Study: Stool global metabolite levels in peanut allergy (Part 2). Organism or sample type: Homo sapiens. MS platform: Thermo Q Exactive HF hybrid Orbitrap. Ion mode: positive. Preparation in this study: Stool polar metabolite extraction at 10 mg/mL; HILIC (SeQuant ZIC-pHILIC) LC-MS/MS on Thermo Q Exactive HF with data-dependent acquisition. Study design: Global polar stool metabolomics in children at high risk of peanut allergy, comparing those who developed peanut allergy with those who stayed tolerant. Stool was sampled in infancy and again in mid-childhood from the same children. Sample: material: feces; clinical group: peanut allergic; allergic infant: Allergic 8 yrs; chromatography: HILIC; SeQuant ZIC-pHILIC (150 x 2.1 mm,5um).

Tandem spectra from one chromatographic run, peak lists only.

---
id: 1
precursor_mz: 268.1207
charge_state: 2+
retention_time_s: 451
mass_to_charge: [204.1027, 137.0457, 137.0271, 132.1021, 119.0161, 86.0971, 73.0292, 65.0065, 55.0189]
relInt: [1, 22, 17, 100, 4, 53, 4, 3, 2]

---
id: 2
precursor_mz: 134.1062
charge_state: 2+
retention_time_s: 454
mass_to_charge: [134.1070, 114.2615, 99.0450, 88.1040, 88.0978, 87.1004, 86.3610, 86.0971, 85.3553, 81.6892, 59.0739, 59.0696, 58.0661, 54.1245]
relInt: [64, 2, 3, 27, 5, 15, 3, 100, 2, 2, 8, 2, 14, 2]

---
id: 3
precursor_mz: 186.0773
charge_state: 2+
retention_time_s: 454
mass_to_charge: [168.0782, 168.0648, 158.0927, 140.0820, 138.0551, 126.0664, 122.0604, 115.0507, 114.0668, 112.0878, 109.0526, 87.0560, 72.0452, 69.0455]
relInt: [43, 11, 49, 58, 21, 27, 47, 37, 10, 11, 9, 100, 22, 17]

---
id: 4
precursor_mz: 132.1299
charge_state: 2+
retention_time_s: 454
mass_to_charge: [86.0971, 59.0738, 58.0660]
relInt: [100, 8, 11]

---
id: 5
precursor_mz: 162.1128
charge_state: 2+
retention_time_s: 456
mass_to_charge: [162.1126, 144.1019, 144.0656, 120.0659, 116.1074, 116.0716, 116.0530, 102.0554, 98.0970, 84.0451, 74.0608, 72.0817, 56.0504, 55.0551]
relInt: [27, 2, 9, 4, 100, 3, 3, 13, 8, 14, 7, 2, 4, 6]

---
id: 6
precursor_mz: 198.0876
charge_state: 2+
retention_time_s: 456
mass_to_charge: [198.0905, 181.0613, 180.0784, 156.0768, 152.0820, 140.0347, 136.0761, 134.0602, 110.0717, 106.0660, 95.0610, 93.0454, 83.0611, 81.6136]
relInt: [46, 2, 15, 44, 51, 3, 2, 3, 100, 2, 6, 10, 16, 2]

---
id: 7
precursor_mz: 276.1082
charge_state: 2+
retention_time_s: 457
mass_to_charge: [276.1071, 258.1338, 186.0761, 168.0655, 144.0656, 138.0551, 126.0552, 109.0286, 98.0605, 97.0290, 96.0449, 84.0451, 81.0342, 69.0343]
relInt: [22, 12, 36, 39, 23, 100, 31, 4, 8, 4, 24, 15, 5, 5]

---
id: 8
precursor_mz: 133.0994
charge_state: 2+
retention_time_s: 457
mass_to_charge: [87.1003, 86.0971, 60.0772, 59.0739, 59.0694, 58.0659]
relInt: [100, 24, 6, 5, 8, 8]

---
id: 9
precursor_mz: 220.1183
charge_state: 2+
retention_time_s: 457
mass_to_charge: [220.1175, 202.1076, 192.1235, 184.0969, 174.1127, 156.1020, 112.0761, 102.0555, 101.0602, 100.0762, 86.0605, 84.0815, 56.0503, 55.0551]
relInt: [45, 100, 12, 26, 53, 84, 18, 8, 12, 12, 8, 28, 8, 15]

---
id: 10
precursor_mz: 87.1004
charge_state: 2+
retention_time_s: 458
mass_to_charge: [87.1003, 78.7126, 72.1852]
relInt: [100, 8, 12]

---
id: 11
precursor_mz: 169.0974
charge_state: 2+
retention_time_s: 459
mass_to_charge: [169.0971, 152.0708, 134.0602, 124.0759, 106.0656, 97.0482, 96.0449, 81.0579, 79.0549]
relInt: [19, 100, 40, 3, 2, 2, 1, 2, 2]

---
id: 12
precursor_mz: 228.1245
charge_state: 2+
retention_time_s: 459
mass_to_charge: [228.1215, 210.1322, 118.0866, 112.0508, 111.0444, 101.0603, 96.0817, 83.0610, 83.0498, 81.6754, 81.0342, 69.0342, 65.0393, 55.0551]
relInt: [4, 37, 9, 2, 100, 4, 1, 2, 18, 1, 1, 3, 3, 10]
